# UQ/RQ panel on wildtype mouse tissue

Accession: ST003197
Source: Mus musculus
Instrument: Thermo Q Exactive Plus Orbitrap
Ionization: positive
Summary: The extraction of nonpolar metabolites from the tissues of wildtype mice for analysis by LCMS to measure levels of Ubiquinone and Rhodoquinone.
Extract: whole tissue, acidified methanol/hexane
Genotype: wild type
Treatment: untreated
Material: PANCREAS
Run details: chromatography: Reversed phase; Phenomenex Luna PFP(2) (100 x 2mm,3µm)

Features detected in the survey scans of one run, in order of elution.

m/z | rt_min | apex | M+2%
925.510 | 1.08 | 2.0e4 | -
875.490 | 1.08 | 1.8e4 | -
757.570 | 1.09 | 1.5e4 | -
732.570 | 1.09 | 1.7e4 | -
834.516 | 1.09 | 1.5e4 | -
796.574 | 1.09 | 1.5e4 | -
875.500 | 1.10 | 1.8e4 | -
776.568 | 1.11 | 1.8e4 | -
820.585 | 1.11 | 1.4e4 | -
765.612 | 1.12 | 1.7e4 | -
732.585 | 1.12 | 1.6e4 | -
928.778 | 1.12 | 1.5e4 | -
902.594 | 1.13 | 1.7e4 | -
702.539 | 1.13 | 1.7e4 | -
835.614 | 1.13 | 1.6e4 | -
814.547 | 1.13 | 2.6e4 | -
776.551 | 1.14 | 1.8e4 | -
880.496 | 1.14 | 2.1e4 | -
785.607 | 1.14 | 3.0e4 | -
834.515 | 1.15 | 1.8e4 | -
776.566 | 1.15 | 1.9e4 | -
863.543 | 1.15 | 1.5e4 | -
744.586 | 1.16 | 2.1e4 | -
815.701 | 1.16 | 3.0e4 | -
872.572 | 1.16 | 1.5e4 | -
756.565 | 1.16 | 3.2e4 | -
806.575 | 1.16 | 1.9e4 | -
902.571 | 1.16 | 1.6e4 | -
815.684 | 1.17 | 3.2e4 | -
658.512 | 1.17 | 2.0e4 | -
861.526 | 1.17 | 1.5e4 | -
814.547 | 1.18 | 2.5e4 | -
808.599 | 1.18 | 2.2e4 | -
718.565 | 1.18 | 1.9e4 | -
732.580 | 1.19 | 1.8e4 | -
802.636 | 1.20 | 1.8e4 | -
872.562 | 1.21 | 2.2e4 | -
614.486 | 1.21 | 2.8e4 | -
875.497 | 1.21 | 1.7e4 | -
802.642 | 1.23 | 2.1e4 | -
718.569 | 1.23 | 1.9e4 | -
732.584 | 1.23 | 1.8e4 | -
815.685 | 1.24 | 2.9e4 | -
806.572 | 1.24 | 2.2e4 | -
844.617 | 1.24 | 1.7e4 | -
872.576 | 1.25 | 1.6e4 | -
785.613 | 1.25 | 2.7e4 | -
776.561 | 1.25 | 1.7e4 | -
876.559 | 1.25 | 2.1e4 | -
843.664 | 1.26 | 1.5e4 | -
788.919 | 1.26 | 1.5e4 | -
844.622 | 1.27 | 1.7e4 | -
844.610 | 1.29 | 1.5e4 | -
785.610 | 1.29 | 3.2e4 | -
843.668 | 1.30 | 1.5e4 | -
880.494 | 1.30 | 2.3e4 | -
844.622 | 1.31 | 1.5e4 | -
862.535 | 1.31 | 2.5e4 | -
732.580 | 1.32 | 1.8e4 | -
872.571 | 1.32 | 1.7e4 | -
776.561 | 1.33 | 2.2e4 | -
718.563 | 1.33 | 1.6e4 | -
890.463 | 1.34 | 1.8e4 | -
808.607 | 1.34 | 1.7e4 | -
902.571 | 1.34 | 1.6e4 | -
749.619 | 1.34 | 1.4e4 | -
843.681 | 1.34 | 1.4e4 | -
814.546 | 1.35 | 2.8e4 | -
844.609 | 1.35 | 1.6e4 | -
881.501 | 1.35 | 1.5e4 | -
846.623 | 1.35 | 1.5e4 | -
672.526 | 1.36 | 1.4e4 | -
850.559 | 1.36 | 1.8e4 | -
834.515 | 1.36 | 1.7e4 | -
872.558 | 1.36 | 1.7e4 | -
772.621 | 1.37 | 1.8e4 | -
732.586 | 1.37 | 2.1e4 | -
881.515 | 1.38 | 1.7e4 | -
796.574 | 1.38 | 1.6e4 | -
844.623 | 1.38 | 1.6e4 | -
861.528 | 1.39 | 1.5e4 | -
815.688 | 1.39 | 2.8e4 | -
890.463 | 1.40 | 1.5e4 | -
718.562 | 1.40 | 1.6e4 | -
885.544 | 1.40 | 1.4e4 | -
756.564 | 1.40 | 2.9e4 | -
911.557 | 1.40 | 2.0e4 | -
802.641 | 1.41 | 1.9e4 | -
876.550 | 1.41 | 1.8e4 | -
941.490 | 1.41 | 1.4e4 | -
744.585 | 1.41 | 2.0e4 | -
808.595 | 1.42 | 2.0e4 | -
844.612 | 1.43 | 1.9e4 | -
880.503 | 1.43 | 1.9e4 | -
772.632 | 1.43 | 1.9e4 | -
872.558 | 1.44 | 1.7e4 | -
732.568 | 1.44 | 1.8e4 | -
834.516 | 1.44 | 1.7e4 | -
718.569 | 1.44 | 1.6e4 | -
814.547 | 1.45 | 2.7e4 | -
876.561 | 1.45 | 2.1e4 | -
776.551 | 1.45 | 1.8e4 | -
815.681 | 1.46 | 3.4e4 | -
776.563 | 1.46 | 2.0e4 | -
815.697 | 1.46 | 3.0e4 | -
796.576 | 1.46 | 1.5e4 | -
843.684 | 1.47 | 1.6e4 | -
808.601 | 1.48 | 1.8e4 | -
880.497 | 1.48 | 2.3e4 | -
834.517 | 1.49 | 1.6e4 | -
815.678 | 1.50 | 3.4e4 | -
872.561 | 1.50 | 1.6e4 | -
844.619 | 1.50 | 1.9e4 | -
776.558 | 1.51 | 1.9e4 | -
732.569 | 1.51 | 1.6e4 | -
718.560 | 1.52 | 1.6e4 | -
843.687 | 1.52 | 1.6e4 | -
815.685 | 1.52 | 3.1e4 | -
776.552 | 1.53 | 1.7e4 | -
881.514 | 1.53 | 1.4e4 | -
880.505 | 1.55 | 1.8e4 | -
776.566 | 1.55 | 1.8e4 | -
756.566 | 1.56 | 3.0e4 | -
758.226 | 1.56 | 2.0e4 | -
880.494 | 1.56 | 1.8e4 | -
843.668 | 1.57 | 1.7e4 | -
808.602 | 1.57 | 2.2e4 | -
718.562 | 1.57 | 1.6e4 | -
772.632 | 1.57 | 2.1e4 | -
815.695 | 1.58 | 2.9e4 | -
732.582 | 1.59 | 1.9e4 | -
844.614 | 1.60 | 2.2e4 | -
802.652 | 1.61 | 1.5e4 | -
815.695 | 1.63 | 2.6e4 | -
815.679 | 1.64 | 3.0e4 | -
876.561 | 1.64 | 2.1e4 | -
854.585 | 1.64 | 1.5e4 | -
808.591 | 1.65 | 1.8e4 | -
863.546 | 1.65 | 1.5e4 | -
828.545 | 1.65 | 2.9e4 | -
911.551 | 1.66 | 2.4e4 | -
880.515 | 1.66 | 1.5e4 | -
857.597 | 1.66 | 3.5e4 | -
829.555 | 1.66 | 1.8e4 | -
772.629 | 1.66 | 1.6e4 | -
861.525 | 1.67 | 1.7e4 | -
813.696 | 1.67 | 3.8e4 | -
926.513 | 1.67 | 2.0e4 | -
850.554 | 1.67 | 1.5e4 | -
832.582 | 1.67 | 1.6e4 | -
830.570 | 1.67 | 2.3e4 | -
815.700 | 1.68 | 2.3e4 | -
854.570 | 1.68 | 1.4e4 | -
862.535 | 1.68 | 2.6e4 | -
772.625 | 1.68 | 1.8e4 | -
834.515 | 1.69 | 1.4e4 | -
876.546 | 1.69 | 2.0e4 | -
813.696 | 1.70 | 4.1e4 | -
766.545 | 1.70 | 2.0e4 | -
776.569 | 1.70 | 1.5e4 | -
880.497 | 1.71 | 1.6e4 | -
846.561 | 1.71 | 1.6e4 | -
732.577 | 1.73 | 1.8e4 | -
876.564 | 1.73 | 2.1e4 | -
685.205 | 1.74 | 1.9e4 | -
776.565 | 1.74 | 1.4e4 | -
828.504 | 1.74 | 2.8e4 | -
925.509 | 1.74 | 3.6e4 | -
842.569 | 1.75 | 1.6e4 | -
926.515 | 1.75 | 2.4e4 | -
815.671 | 1.76 | 3.0e4 | -
872.565 | 1.76 | 4.2e4 | -
876.552 | 1.76 | 2.0e4 | -
873.572 | 1.77 | 2.4e4 | -
880.494 | 1.77 | 1.6e4 | -
875.489 | 1.78 | 3.1e4 | -
756.570 | 1.79 | 2.3e4 | -
844.528 | 1.79 | 1.8e4 | -
815.682 | 1.79 | 3.0e4 | -
776.549 | 1.79 | 1.8e4 | -
802.639 | 1.79 | 1.6e4 | -
808.596 | 1.81 | 2.1e4 | -
732.576 | 1.81 | 1.8e4 | -
876.563 | 1.81 | 2.2e4 | -
814.546 | 1.82 | 2.7e4 | -
881.516 | 1.82 | 1.5e4 | -
808.602 | 1.83 | 1.8e4 | -
863.550 | 1.84 | 1.7e4 | -
655.567 | 1.84 | 2.0e4 | -
772.631 | 1.84 | 2.0e4 | -
842.573 | 1.84 | 1.9e4 | -
885.548 | 1.85 | 1.4e4 | -
876.554 | 1.87 | 2.1e4 | -
873.578 | 1.87 | 1.4e4 | -
880.496 | 1.88 | 2.1e4 | -
878.570 | 1.88 | 1.4e4 | -
732.574 | 1.88 | 1.8e4 | -
776.560 | 1.88 | 2.3e4 | -
834.517 | 1.88 | 1.7e4 | -
765.610 | 1.89 | 1.6e4 | -
844.609 | 1.89 | 1.6e4 | -
844.617 | 1.90 | 1.8e4 | -
828.516 | 1.90 | 1.5e4 | -
881.498 | 1.90 | 1.4e4 | -
862.536 | 1.90 | 2.2e4 | -
880.515 | 1.90 | 1.4e4 | -
772.632 | 1.91 | 2.0e4 | -
752.545 | 1.91 | 1.4e4 | -
876.560 | 1.92 | 2.3e4 | -
808.597 | 1.92 | 2.0e4 | -
756.565 | 1.92 | 3.0e4 | -
802.642 | 1.92 | 1.9e4 | -
815.695 | 1.93 | 3.0e4 | -
757.569 | 1.93 | 1.6e4 | -
814.547 | 1.95 | 2.8e4 | -
878.570 | 1.95 | 1.4e4 | -
815.679 | 1.96 | 3.1e4 | -
842.574 | 1.96 | 1.9e4 | -
843.684 | 1.97 | 1.5e4 | -
744.586 | 1.97 | 1.9e4 | -
653.545 | 1.97 | 2.6e4 | -
881.515 | 1.97 | 1.5e4 | -
718.562 | 1.98 | 1.5e4 | -
861.522 | 1.98 | 1.4e4 | -
872.572 | 1.98 | 1.6e4 | -
772.632 | 1.99 | 1.9e4 | -
872.557 | 2.00 | 1.6e4 | -
906.612 | 2.02 | 3.3e4 | -
872.572 | 2.02 | 1.7e4 | -
732.579 | 2.02 | 1.5e4 | -
776.554 | 2.02 | 2.0e4 | -
844.616 | 2.02 | 1.8e4 | -
815.697 | 2.04 | 3.1e4 | -
844.617 | 2.04 | 1.7e4 | -
834.517 | 2.04 | 1.5e4 | -
814.547 | 2.04 | 2.3e4 | -
842.572 | 2.05 | 1.9e4 | -
815.679 | 2.06 | 2.9e4 | -
875.498 | 2.06 | 1.7e4 | -
785.610 | 2.06 | 2.7e4 | -
844.611 | 2.07 | 1.6e4 | -
834.515 | 2.08 | 1.5e4 | -
772.637 | 2.08 | 1.7e4 | -
925.512 | 2.08 | 1.9e4 | -
776.567 | 2.09 | 1.9e4 | -
875.486 | 2.09 | 1.4e4 | -
732.570 | 2.09 | 1.8e4 | -
928.776 | 2.09 | 1.6e4 | -
802.636 | 2.10 | 1.7e4 | -
752.546 | 2.10 | 1.5e4 | -
876.560 | 2.10 | 2.4e4 | -
834.517 | 2.10 | 1.6e4 | -
844.620 | 2.10 | 1.5e4 | -
744.586 | 2.11 | 1.9e4 | -
796.576 | 2.11 | 1.6e4 | -
835.615 | 2.11 | 1.4e4 | -
875.497 | 2.12 | 1.7e4 | -
843.666 | 2.12 | 1.5e4 | -
815.698 | 2.13 | 2.7e4 | -
766.550 | 2.13 | 2.4e4 | -
802.642 | 2.14 | 1.7e4 | -
875.498 | 2.14 | 1.6e4 | -
902.570 | 2.14 | 1.4e4 | -
776.558 | 2.15 | 2.0e4 | -
843.664 | 2.15 | 1.5e4 | -
772.632 | 2.16 | 1.8e4 | -
872.565 | 2.17 | 1.8e4 | -
718.565 | 2.17 | 1.5e4 | -
881.514 | 2.17 | 1.5e4 | -
862.535 | 2.18 | 2.3e4 | -
843.681 | 2.18 | 1.5e4 | -
732.579 | 2.18 | 1.5e4 | -
765.619 | 2.18 | 1.7e4 | -
808.597 | 2.18 | 2.0e4 | -
878.572 | 2.18 | 1.6e4 | -
877.562 | 2.18 | 1.5e4 | -
752.541 | 2.18 | 1.4e4 | -
776.555 | 2.19 | 2.0e4 | -
844.610 | 2.20 | 2.0e4 | -
744.586 | 2.21 | 1.8e4 | -
708.500 | 2.21 | 1.8e4 | -
815.686 | 2.22 | 3.0e4 | -
843.665 | 2.23 | 1.4e4 | -
718.561 | 2.23 | 1.6e4 | -
765.610 | 2.23 | 1.5e4 | -
844.618 | 2.24 | 1.7e4 | -
872.560 | 2.25 | 1.7e4 | -
757.570 | 2.25 | 1.4e4 | -
814.547 | 2.25 | 2.6e4 | -
802.642 | 2.26 | 1.8e4 | -
881.512 | 2.26 | 1.7e4 | -
802.632 | 2.26 | 1.7e4 | -
842.574 | 2.26 | 1.8e4 | -
820.587 | 2.27 | 1.4e4 | -
885.548 | 2.28 | 1.5e4 | -
834.520 | 2.29 | 1.6e4 | -
815.681 | 2.30 | 3.0e4 | -
744.585 | 2.30 | 1.8e4 | -
732.575 | 2.30 | 1.8e4 | -
872.573 | 2.30 | 1.6e4 | -
872.561 | 2.31 | 1.6e4 | -
808.596 | 2.32 | 1.9e4 | -
843.670 | 2.33 | 1.6e4 | -
881.502 | 2.34 | 1.8e4 | -
752.542 | 2.35 | 1.4e4 | -
902.592 | 2.35 | 1.5e4 | -
815.682 | 2.36 | 2.8e4 | -
772.633 | 2.36 | 1.9e4 | -
834.522 | 2.36 | 1.5e4 | -
842.571 | 2.37 | 1.5e4 | -
776.560 | 2.37 | 2.0e4 | -
844.610 | 2.38 | 1.7e4 | -
843.684 | 2.38 | 1.6e4 | -
744.590 | 2.39 | 1.5e4 | -
872.568 | 2.39 | 1.8e4 | -
808.600 | 2.39 | 1.6e4 | -
906.613 | 2.39 | 3.2e4 | -
842.573 | 2.40 | 1.9e4 | -
776.549 | 2.40 | 1.8e4 | -
808.588 | 2.41 | 1.5e4 | -
732.595 | 2.41 | 1.5e4 | -
844.620 | 2.41 | 1.7e4 | -
862.527 | 2.42 | 1.8e4 | -
881.514 | 2.42 | 1.6e4 | -
815.689 | 2.44 | 2.7e4 | -
885.550 | 2.44 | 1.6e4 | -
880.513 | 2.44 | 1.5e4 | -
880.497 | 2.45 | 2.0e4 | -
875.491 | 2.46 | 1.7e4 | -
785.611 | 2.47 | 2.7e4 | -
843.666 | 2.47 | 1.6e4 | -
881.513 | 2.49 | 1.8e4 | -
776.555 | 2.50 | 2.3e4 | -
844.610 | 2.50 | 1.9e4 | -
862.549 | 2.50 | 1.4e4 | -
802.632 | 2.51 | 1.7e4 | -
872.556 | 2.51 | 1.6e4 | -
815.696 | 2.51 | 2.5e4 | -
834.532 | 2.52 | 2.0e4 | -
843.687 | 2.52 | 1.4e4 | -
808.595 | 2.53 | 1.9e4 | -
862.525 | 2.53 | 1.6e4 | -
880.499 | 2.53 | 1.7e4 | -
814.547 | 2.53 | 2.6e4 | -
802.640 | 2.54 | 2.0e4 | -
815.677 | 2.54 | 3.1e4 | -
872.571 | 2.54 | 1.6e4 | -
772.630 | 2.56 | 2.0e4 | -
780.590 | 2.56 | 1.9e4 | -
815.694 | 2.57 | 2.7e4 | -
875.499 | 2.57 | 1.5e4 | -
872.558 | 2.58 | 1.6e4 | -
886.551 | 2.58 | 1.5e4 | -
732.574 | 2.59 | 1.7e4 | -
902.583 | 2.59 | 1.5e4 | -
826.570 | 2.59 | 1.4e4 | -
772.632 | 2.60 | 2.2e4 | -
872.570 | 2.60 | 1.6e4 | -
844.618 | 2.61 | 2.3e4 | -
808.590 | 2.61 | 2.1e4 | -
874.487 | 2.61 | 2.8e4 | -
785.606 | 2.62 | 2.9e4 | -
880.497 | 2.62 | 2.0e4 | -
718.561 | 2.62 | 1.5e4 | -
843.687 | 2.62 | 1.6e4 | -
815.680 | 2.63 | 3.0e4 | -
756.563 | 2.63 | 3.0e4 | -
862.618 | 2.64 | 2.2e4 | -
768.567 | 2.64 | 2.0e4 | -
902.592 | 2.64 | 1.8e4 | -
802.646 | 2.65 | 1.8e4 | -
842.573 | 2.66 | 2.0e4 | -
862.555 | 2.66 | 1.6e4 | -
872.558 | 2.66 | 1.7e4 | -
843.684 | 2.67 | 1.7e4 | -
808.593 | 2.67 | 2.2e4 | -
752.545 | 2.67 | 1.5e4 | -
880.499 | 2.68 | 1.7e4 | -
796.575 | 2.68 | 1.4e4 | -
768.562 | 2.68 | 2.1e4 | -
877.563 | 2.69 | 1.4e4 | -
862.527 | 2.69 | 1.8e4 | -
906.620 | 2.70 | 2.8e4 | -
880.499 | 2.70 | 1.9e4 | -
910.547 | 2.70 | 2.9e4 | -
732.594 | 2.71 | 1.6e4 | -
813.700 | 2.71 | 4.3e4 | -
802.639 | 2.71 | 2.0e4 | -
902.593 | 2.73 | 1.9e4 | -
772.638 | 2.73 | 1.6e4 | -
718.557 | 2.73 | 1.5e4 | -
878.568 | 2.73 | 1.4e4 | -
772.632 | 2.74 | 2.1e4 | -
872.559 | 2.74 | 1.6e4 | -
902.570 | 2.75 | 1.5e4 | -
814.548 | 2.75 | 2.6e4 | -
872.573 | 2.75 | 1.4e4 | -
752.544 | 2.76 | 1.5e4 | -
718.562 | 2.77 | 1.6e4 | -
843.686 | 2.77 | 1.5e4 | -
